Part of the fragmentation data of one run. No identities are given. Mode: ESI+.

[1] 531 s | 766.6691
{766.668, 999}  {88.114, 240}  {102.128, 59}  {581.530, 57}  {184.074, 50}  {580.552, 27}  {749.519, 26}  {579.524, 23}  {749.589, 21}  {764.204, 10}  {577.517, 9}

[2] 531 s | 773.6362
{773.628, 999}  {184.077, 46}  {59.063, 37}  {756.634, 37}  {688.539, 26}  {647.567, 26}

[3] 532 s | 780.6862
{780.675, 999}  {745.632, 174}  {721.468, 143}  {102.129, 123}  {577.527, 90}  {184.077, 82}  {597.493, 60}  {633.513, 55}  {703.591, 50}  {475.328, 41}  {577.503, 38}  {660.618, 32}  {575.515, 30}  {549.491, 29}  {763.644, 26}  {727.610, 25}  {238.047, 24}  {146.982, 21}  {88.111, 21}  {474.356, 20}  {763.611, 17}  {720.537, 17}  {599.497, 15}  {573.488, 15}  {509.323, 14}  {479.363, 14}  {597.460, 11}  {551.522, 11}

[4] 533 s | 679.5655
{679.562, 999}  {369.346, 651}

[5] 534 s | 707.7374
{524.474, 999}  {707.734, 914}  {672.594, 514}  {523.483, 474}  {690.634, 408}  {88.114, 388}  {433.337, 215}  {409.356, 209}  {523.453, 197}  {647.568, 176}  {524.500, 155}  {410.367, 105}  {644.626, 88}  {620.634, 86}  {608.625, 64}  {337.275, 63}  {69.051, 43}  {369.343, 33}

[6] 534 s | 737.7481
{737.745, 999}  {88.113, 337}  {632.632, 273}  {650.639, 93}  {264.267, 48}  {720.579, 16}  {282.279, 10}  {638.639, 8}  {614.623, 8}  {252.270, 7}  {59.064, 7}  {702.596, 7}

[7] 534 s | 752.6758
{752.668, 999}  {88.113, 311}  {549.487, 249}  {102.128, 114}  {632.637, 62}  {523.461, 61}  {521.466, 45}  {103.132, 40}  {493.417, 34}  {577.512, 32}  {551.498, 29}  {103.091, 21}  {577.543, 20}  {479.374, 20}  {663.528, 20}  {467.415, 19}  {264.264, 18}  {433.357, 16}  {495.421, 14}  {361.284, 13}  {430.380, 13}  {523.485, 12}  {650.634, 12}  {632.591, 12}  {551.529, 11}  {282.285, 10}  {392.307, 9}  {663.492, 8}

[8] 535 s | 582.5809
{582.577, 999}  {298.307, 139}  {565.538, 115}  {311.292, 71}

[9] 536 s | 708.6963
{708.691, 999}  {575.502, 761}  {435.346, 708}  {411.346, 544}  {409.331, 245}  {59.063, 207}  {603.532, 124}  {437.363, 76}  {632.632, 57}  {463.375, 53}  {263.236, 51}  {547.468, 41}  {491.409, 24}  {521.447, 24}  {264.269, 23}  {691.585, 21}  {519.434, 17}

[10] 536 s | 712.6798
{712.678, 999}  {651.639, 418}  {88.116, 335}  {575.505, 196}  {694.663, 192}  {653.550, 186}  {439.365, 153}  {630.608, 137}  {575.550, 131}  {391.282, 108}  {633.619, 92}  {677.608, 47}  {409.338, 37}  {60.066, 28}  {59.064, 28}  {88.079, 17}

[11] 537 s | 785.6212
{750.624, 999}  {310.310, 676}  {768.545, 620}  {184.073, 616}  {361.272, 513}  {749.624, 320}  {488.372, 193}  {598.499, 191}  {185.078, 151}  {597.490, 124}  {725.560, 118}  {574.490, 108}  {596.442, 103}  {768.582, 91}  {492.414, 81}  {490.372, 81}  {151.075, 80}  {768.633, 78}  {490.392, 62}  {489.389, 61}  {626.534, 56}  {203.176, 56}  {205.122, 55}  {149.136, 55}  {558.450, 53}  {477.386, 49}  {750.525, 46}  {743.605, 46}

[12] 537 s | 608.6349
{608.631, 999}  {590.622, 349}  {268.299, 297}  {340.358, 127}  {286.308, 43}  {590.671, 8}  {606.681, 8}

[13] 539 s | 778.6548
{778.659, 999}  {575.503, 871}  {743.620, 161}  {88.114, 133}  {549.485, 106}  {547.472, 87}  {761.635, 70}  {577.517, 66}  {505.388, 42}  {491.340, 36}  {672.621, 31}  {467.409, 30}  {761.606, 25}  {481.384, 24}  {237.045, 23}  {603.535, 21}  {519.433, 20}  {725.560, 19}  {473.318, 18}

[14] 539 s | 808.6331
{748.613, 999}  {535.434, 100}  {184.075, 91}  {625.534, 79}  {432.351, 69}  {509.409, 54}  {791.596, 51}  {791.658, 45}  {450.362, 43}  {749.502, 37}  {597.485, 33}  {549.486, 32}  {492.361, 30}  {563.470, 27}  {487.371, 25}  {746.562, 25}  {537.458, 24}  {521.475, 23}  {603.518, 22}  {577.510, 22}  {575.521, 22}  {571.458, 22}

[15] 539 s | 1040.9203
{632.630, 999}  {650.643, 453}  {264.270, 84}  {614.624, 58}  {731.496, 39}

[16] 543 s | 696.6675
{369.348, 999}  {423.343, 268}  {581.540, 243}  {397.335, 168}  {325.311, 138}  {293.211, 127}  {311.221, 124}  {563.501, 107}  {577.520, 89}  {437.369, 87}  {412.373, 86}  {297.278, 76}  {591.537, 75}  {409.330, 72}  {679.557, 69}  {440.407, 55}  {425.362, 52}  {678.675, 51}  {278.285, 51}  {577.501, 47}  {411.353, 42}  {661.600, 39}  {479.406, 36}  {453.396, 36}  {166.085, 35}  {156.139, 33}  {521.459, 32}  {243.212, 28}

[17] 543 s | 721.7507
{721.752, 999}  {88.113, 444}  {634.647, 196}  {686.612, 74}  {576.509, 50}  {580.542, 40}  {424.378, 34}  {369.351, 29}  {266.283, 27}  {423.384, 26}  {448.348, 26}  {616.640, 25}  {451.215, 18}  {338.275, 16}  {635.643, 16}  {370.350, 15}  {447.344, 14}  {703.578, 13}  {424.347, 13}  {59.063, 13}  {538.493, 12}  {653.647, 12}  {184.074, 11}  {337.279, 11}  {704.655, 11}  {423.345, 10}  {368.390, 10}  {676.659, 9}

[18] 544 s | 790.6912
{184.074, 999}  {772.550, 997}  {756.548, 504}  {605.547, 183}  {702.470, 89}  {185.074, 76}  {649.642, 69}  {88.114, 56}  {703.587, 36}  {754.547, 34}  {730.595, 32}  {773.507, 32}  {773.597, 32}

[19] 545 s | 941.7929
{941.793, 999}  {184.074, 151}  {854.684, 36}  {685.560, 36}  {881.601, 26}  {923.738, 22}  {906.739, 18}  {923.769, 17}  {659.524, 16}  {906.775, 12}  {854.716, 12}  {321.244, 11}  {822.429, 11}  {881.565, 11}  {924.742, 10}  {879.545, 9}  {509.377, 9}  {429.385, 8}  {639.480, 8}  {685.534, 8}  {657.513, 6}

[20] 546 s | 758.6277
{184.073, 999}  {575.503, 971}  {485.360, 192}  {741.610, 87}  {461.364, 83}  {437.364, 38}  {741.583, 35}  {723.590, 31}

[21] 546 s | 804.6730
{804.680, 999}  {575.499, 371}  {88.113, 165}  {413.267, 132}  {573.481, 101}  {414.264, 88}  {787.643, 61}  {495.443, 52}  {577.514, 52}  {545.457, 42}  {745.484, 38}  {493.423, 37}  {621.467, 36}  {601.530, 35}  {549.479, 32}  {547.465, 31}  {531.405, 30}  {184.073, 27}  {603.542, 26}  {577.531, 20}  {521.445, 20}  {573.512, 16}  {769.611, 16}  {313.275, 13}  {507.405, 13}  {787.688, 13}  {601.498, 11}  {521.462, 10}

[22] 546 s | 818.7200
{184.074, 999}  {760.586, 875}  {102.128, 811}  {677.652, 294}  {800.576, 239}  {633.574, 177}  {784.604, 158}  {758.526, 155}  {801.704, 120}  {800.541, 120}  {760.539, 117}  {759.512, 117}  {562.458, 100}  {185.075, 96}  {428.200, 87}  {784.567, 79}  {277.214, 47}  {800.605, 40}  {88.117, 40}  {759.528, 39}

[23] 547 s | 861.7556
{844.707, 999}  {588.471, 764}  {564.465, 636}  {576.509, 485}  {574.490, 468}  {590.485, 362}  {563.464, 344}  {562.460, 332}  {566.484, 301}  {587.467, 262}  {602.524, 238}  {575.507, 235}  {550.488, 212}  {573.491, 209}  {616.497, 208}  {826.687, 199}  {561.449, 165}  {589.497, 152}  {565.487, 134}  {615.492, 130}  {601.525, 117}  {592.502, 111}  {760.593, 93}  {549.489, 90}  {589.477, 87}  {760.569, 87}  {277.216, 62}  {547.475, 57}

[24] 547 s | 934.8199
{934.811, 999}  {617.508, 173}  {917.737, 149}  {899.757, 113}  {184.072, 85}  {493.396, 78}  {619.531, 77}  {874.566, 77}  {881.757, 69}  {917.702, 66}  {605.557, 62}  {88.115, 59}  {589.482, 50}  {277.219, 49}  {615.491, 48}  {917.797, 47}  {916.712, 47}  {605.538, 44}  {575.511, 44}  {603.535, 41}  {661.468, 40}  {599.503, 35}  {775.638, 33}  {899.803, 31}  {874.752, 31}  {693.374, 27}  {633.487, 26}  {633.498, 26}

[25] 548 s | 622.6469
{622.647, 999}  {604.637, 324}  {268.301, 211}  {354.372, 93}  {282.317, 53}  {286.312, 41}  {340.354, 13}  {620.637, 11}  {300.324, 8}

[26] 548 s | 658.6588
{658.664, 999}  {283.262, 563}  {593.375, 176}  {370.360, 132}  {369.345, 119}  {641.588, 87}  {623.577, 69}  {311.040, 61}  {623.398, 34}  {227.213, 31}  {371.368, 27}  {329.078, 25}  {89.063, 19}  {97.106, 14}

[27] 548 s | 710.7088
{493.422, 999}  {521.451, 566}  {465.387, 512}  {439.378, 448}  {411.345, 245}  {710.701, 229}  {467.412, 210}  {647.644, 198}  {437.361, 185}  {549.497, 90}  {551.492, 77}  {88.113, 68}  {59.063, 68}  {591.876, 59}  {369.347, 58}  {693.576, 48}  {675.610, 47}  {265.273, 39}  {183.176, 39}  {647.675, 38}  {451.380, 32}  {430.371, 31}  {665.669, 31}  {623.659, 30}  {89.117, 29}  {675.633, 24}  {155.138, 23}  {209.195, 22}

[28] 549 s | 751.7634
{751.765, 999}  {88.113, 326}  {646.652, 210}  {664.656, 84}  {652.651, 45}  {264.267, 39}  {628.629, 32}  {59.062, 24}  {716.590, 19}  {89.117, 18}  {734.526, 18}  {691.491, 17}  {710.390, 17}  {450.370, 14}  {469.362, 11}  {370.358, 9}  {360.182, 9}  {734.656, 9}  {634.633, 8}

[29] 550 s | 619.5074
{619.504, 999}  {479.356, 149}  {563.438, 112}  {297.145, 108}  {243.096, 43}  {395.252, 36}  {353.203, 34}  {353.220, 34}  {563.469, 32}  {299.167, 31}  {507.384, 31}  {227.104, 27}  {283.132, 23}  {601.489, 22}  {255.091, 15}

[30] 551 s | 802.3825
{802.373, 999}  {184.072, 103}  {166.064, 56}  {59.061, 25}

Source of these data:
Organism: Homo sapiens
Material: plasma
Clinical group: metabolic syndrome
Time: visit 1
Title: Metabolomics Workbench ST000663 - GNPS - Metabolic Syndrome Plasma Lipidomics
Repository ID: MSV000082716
